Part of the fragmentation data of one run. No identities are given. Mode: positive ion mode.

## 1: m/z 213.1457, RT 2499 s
mz <- c(54.965, 89.060, 95.086, 102.001, 130.060, 139.003, 141.000, 158.027, 185.071, 213.146)
h <- c(1, 1, 1, 1, 1, 1, 1, 1, 1, 100)

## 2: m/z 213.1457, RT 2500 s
mz <- c(69.071, 71.086, 141.000, 145.097, 158.027, 206.936, 213.146)
h <- c(1, 1, 1, 1, 1, 1, 100)

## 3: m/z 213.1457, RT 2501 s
mz <- c(69.070, 71.086, 139.002, 141.000, 185.070, 213.146)
h <- c(1, 1, 1, 1, 1, 100)

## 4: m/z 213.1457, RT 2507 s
mz <- c(57.071, 102.001, 141.000, 185.071, 213.146)
h <- c(1, 1, 1, 1, 100)

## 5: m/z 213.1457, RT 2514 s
mz <- c(57.070, 141.000, 213.146)
h <- c(1, 1, 100)

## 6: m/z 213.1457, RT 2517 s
mz <- c(83.086, 83.984, 141.001, 158.027, 191.831, 196.063, 213.146)
h <- c(1, 1, 3, 1, 1, 1, 100)

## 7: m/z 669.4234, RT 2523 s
mz <- c(197.012, 213.006, 229.001, 253.074, 267.089, 269.070, 283.084, 285.063, 311.061, 391.251)
h <- c(19, 25, 100, 34, 48, 25, 33, 27, 18, 80)

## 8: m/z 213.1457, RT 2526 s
mz <- c(83.086, 89.060, 97.101, 141.000, 213.146)
h <- c(1, 1, 1, 1, 100)

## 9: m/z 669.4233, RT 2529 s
mz <- c(213.006, 214.986, 229.001, 253.074, 267.090, 269.068, 283.084, 285.064, 311.059, 391.251)
h <- c(39, 26, 100, 37, 42, 37, 21, 29, 24, 55)

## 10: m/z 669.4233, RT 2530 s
mz <- c(213.006, 225.096, 229.001, 247.011, 253.074, 267.089, 269.068, 283.083, 285.063, 391.251)
h <- c(32, 18, 100, 19, 33, 46, 32, 26, 31, 72)

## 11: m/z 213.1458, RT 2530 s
mz <- c(57.070, 185.071, 213.146)
h <- c(1, 1, 100)

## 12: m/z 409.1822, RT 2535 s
mz <- c(55.055, 57.071, 59.991, 89.042, 116.053, 128.143, 172.115, 203.076, 204.088)
h <- c(4, 50, 23, 6, 100, 3, 56, 3, 22)

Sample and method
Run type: blank
Method: carboxylic derivatization
Data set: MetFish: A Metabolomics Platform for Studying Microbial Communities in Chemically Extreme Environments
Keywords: metabolomics, high-salt samples, microbial communities
Accession: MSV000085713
